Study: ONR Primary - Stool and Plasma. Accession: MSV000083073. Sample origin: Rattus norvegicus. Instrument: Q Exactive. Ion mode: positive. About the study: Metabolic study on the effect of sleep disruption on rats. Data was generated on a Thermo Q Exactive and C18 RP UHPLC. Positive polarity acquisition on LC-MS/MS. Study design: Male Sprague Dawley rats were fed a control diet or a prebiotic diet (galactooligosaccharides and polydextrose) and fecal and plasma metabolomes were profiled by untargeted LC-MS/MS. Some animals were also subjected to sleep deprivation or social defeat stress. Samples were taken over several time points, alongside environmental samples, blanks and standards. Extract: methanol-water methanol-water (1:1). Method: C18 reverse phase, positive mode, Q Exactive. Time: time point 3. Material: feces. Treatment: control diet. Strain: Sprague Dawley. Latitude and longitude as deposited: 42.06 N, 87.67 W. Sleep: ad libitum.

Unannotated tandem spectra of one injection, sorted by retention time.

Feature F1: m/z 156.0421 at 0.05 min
72.9378 (23), 74.0972 (15), 90.9484 (12), 108.9590 (3), 113.9641 (35), 115.9642 (4), 130.0630 (10), 131.9744 (23), 132.9761 (3), 156.0422 (100)

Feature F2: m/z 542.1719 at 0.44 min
81.0340 (5), 112.0513 (4), 123.9802 (4), 136.0620 (6), 159.0277 (28), 174.0389 (100), 193.1551 (4), 275.0752 (7), 290.0863 (48), 378.8510 (4)

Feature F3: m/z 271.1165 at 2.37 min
70.0660 (14), 84.0813 (8), 86.0970 (15), 266.0324 (14), 271.1168 (100)

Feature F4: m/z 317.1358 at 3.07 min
57.9980 (4), 79.1135 (4), 86.0971 (7), 130.0653 (5), 145.1009 (6), 194.0663 (5), 253.1950 (6), 271.2066 (7), 299.2012 (11), 317.1354 (100)

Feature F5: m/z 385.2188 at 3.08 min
70.0659 (14), 72.0814 (8), 84.0812 (9), 86.0971 (22), 120.0814 (8), 180.0098 (7), 385.2198 (100)

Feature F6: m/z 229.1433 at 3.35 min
52.9159 (4), 70.0658 (100), 135.0448 (7)

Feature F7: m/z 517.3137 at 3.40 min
56.0811 (3), 67.0392 (3), 70.0658 (6), 72.0815 (4), 86.0972 (12), 129.1022 (6), 271.7693 (4), 499.3025 (5), 517.3176 (100)

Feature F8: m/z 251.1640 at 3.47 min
81.0706 (21), 107.0859 (13), 109.1016 (32), 121.1014 (15), 125.0963 (34), 131.0860 (13), 187.1481 (37), 205.1589 (43), 233.1540 (32), 251.1619 (100)

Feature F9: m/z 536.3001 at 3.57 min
70.0659 (7), 72.0815 (7), 81.0737 (6), 86.0971 (14), 95.1196 (6), 158.1478 (6), 453.1385 (7), 536.3009 (100)

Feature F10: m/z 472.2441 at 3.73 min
86.0972 (4), 124.0759 (5), 168.0658 (5), 180.1020 (100), 181.1053 (5), 303.1702 (23), 304.1738 (3), 347.1606 (24), 348.1625 (3), 472.2457 (3)

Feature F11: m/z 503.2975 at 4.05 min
50.9501 (4), 86.0972 (4), 114.0550 (6), 139.0506 (6), 152.9972 (5), 167.0218 (5), 390.1974 (5), 441.2964 (15), 485.2860 (8), 503.2995 (100)

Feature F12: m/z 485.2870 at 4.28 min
86.0974 (33), 159.1164 (51), 180.1021 (59), 467.2771 (100)

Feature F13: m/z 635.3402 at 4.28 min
140.0683 (13), 148.0730 (14), 202.0840 (40), 203.0895 (3), 204.0631 (18), 206.0787 (21), 327.1680 (10), 331.1630 (100), 332.1671 (7), 402.0290 (2)

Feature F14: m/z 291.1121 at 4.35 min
289.0972 (100), 291.1129 (77)

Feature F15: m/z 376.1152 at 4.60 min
95.0858 (6), 133.1010 (6), 135.1176 (5), 161.1318 (6), 180.2202 (5), 236.0900 (6), 282.8236 (6), 294.2430 (6), 357.2742 (11), 376.1154 (100)

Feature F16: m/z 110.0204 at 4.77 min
55.0551 (6), 67.0550 (35), 67.9356 (6), 68.9434 (6), 81.0707 (13), 86.0072 (6), 87.0047 (100), 88.0049 (10), 96.0099 (23), 105.0039 (8)

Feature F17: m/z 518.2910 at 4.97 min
76.9118 (5), 109.9955 (7), 202.8274 (6), 413.2359 (15), 431.2501 (24), 449.2585 (32), 467.2692 (29), 468.2821 (7), 495.2636 (8), 518.2904 (100)

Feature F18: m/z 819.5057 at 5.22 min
408.0721 (4), 413.2659 (10), 429.2305 (24), 447.2417 (100), 447.2994 (7), 448.2472 (10), 449.4142 (4), 465.2533 (46), 466.2553 (6), 673.0089 (5)

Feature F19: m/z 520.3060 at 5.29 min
51.9300 (3), 55.0822 (4), 118.0233 (3), 133.9000 (3), 501.3502 (4), 520.3052 (100)

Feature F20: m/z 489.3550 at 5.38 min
53.9614 (26), 75.0272 (100), 91.9080 (36), 109.1015 (45), 124.9249 (40), 138.9972 (35), 147.1164 (54), 332.3191 (34), 397.9234 (38)

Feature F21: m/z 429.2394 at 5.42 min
93.0708 (9), 107.0863 (10), 109.1016 (17), 135.1172 (13), 159.1167 (11), 161.1335 (11), 285.2201 (11), 393.2756 (10), 411.2237 (9), 429.2380 (100)

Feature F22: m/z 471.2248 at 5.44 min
80.9485 (51), 413.2649 (14), 429.2321 (6), 435.2487 (100), 436.2515 (9), 447.2419 (11), 448.2444 (6), 453.3458 (8), 465.2523 (10), 471.2287 (8)

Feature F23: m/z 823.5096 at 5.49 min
61.0689 (2), 317.9963 (3), 331.9507 (3), 400.9432 (3), 407.0583 (3), 433.2330 (88), 434.2361 (54), 435.2480 (100), 436.2517 (9), 753.9440 (3)

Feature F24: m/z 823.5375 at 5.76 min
413.2364 (37), 429.2311 (15), 430.2360 (18), 431.2473 (67), 432.2508 (8), 447.2419 (41), 448.2461 (51), 449.2571 (100), 450.2597 (9), 467.2665 (20)

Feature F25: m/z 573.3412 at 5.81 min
146.0577 (18), 148.0734 (22), 199.9508 (6), 202.0840 (100), 203.0878 (7), 315.1684 (55), 316.1714 (6), 327.1680 (32), 472.7899 (6), 573.3456 (8)

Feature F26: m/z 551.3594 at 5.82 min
72.9604 (4), 126.0925 (4), 136.1123 (50), 140.0685 (12), 180.1021 (100), 259.1805 (40)

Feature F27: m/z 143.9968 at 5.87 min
56.9656 (11), 62.9298 (5), 79.0185 (54), 84.9603 (100), 88.0237 (49), 102.9708 (26), 120.9812 (18), 121.9664 (25), 122.0195 (70), 134.0127 (10)

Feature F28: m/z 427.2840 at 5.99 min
81.0706 (10), 95.0860 (10), 107.0861 (7), 109.1014 (9), 121.1020 (8), 133.1010 (6), 147.1167 (8), 149.0962 (100), 409.3115 (7), 427.2820 (77)

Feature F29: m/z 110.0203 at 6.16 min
67.0550 (16), 68.9434 (4), 72.9379 (5), 77.9995 (6), 81.0705 (5), 87.0046 (100), 88.0046 (12), 96.0098 (17), 97.0101 (12), 105.0034 (4)

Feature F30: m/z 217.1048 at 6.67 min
80.9486 (9), 107.0861 (11), 121.1016 (11), 135.1169 (12), 147.1169 (11), 157.0261 (13), 161.1324 (7), 217.1049 (100)

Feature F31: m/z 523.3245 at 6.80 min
83.8807 (6), 88.0327 (5), 89.1230 (6), 97.0247 (6), 184.0735 (67), 345.0143 (6), 523.3240 (100)

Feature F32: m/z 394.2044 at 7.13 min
81.0206 (2), 351.1624 (12), 353.1769 (31), 369.1728 (6), 371.1882 (100), 372.1930 (13), 394.2040 (8)

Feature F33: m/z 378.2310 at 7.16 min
52.9239 (4), 60.0106 (4), 73.9474 (4), 184.1409 (5), 337.2050 (29), 355.2160 (100), 356.2195 (6), 373.2250 (23), 378.2365 (5)

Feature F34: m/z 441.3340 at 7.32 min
54.9961 (5), 63.9689 (5), 81.0703 (10), 84.0816 (6), 109.1017 (7), 144.8875 (6), 282.2491 (7), 290.7186 (6), 441.3341 (100)

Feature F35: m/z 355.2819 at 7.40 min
79.0216 (9), 85.8747 (6), 93.0372 (8), 95.0164 (18), 100.0765 (7), 131.0891 (13), 331.3049 (8), 355.2841 (100)

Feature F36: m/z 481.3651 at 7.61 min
52.0080 (2), 191.1039 (16), 286.1436 (3), 313.2510 (4), 329.2434 (7), 329.8373 (3), 481.3659 (100)

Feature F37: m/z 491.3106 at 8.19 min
141.0737 (12), 341.2427 (23), 449.6539 (5), 491.3111 (100)

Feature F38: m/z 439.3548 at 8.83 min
73.6305 (5), 75.3489 (5), 83.1981 (5), 153.1421 (5), 396.5042 (6), 439.3558 (100)
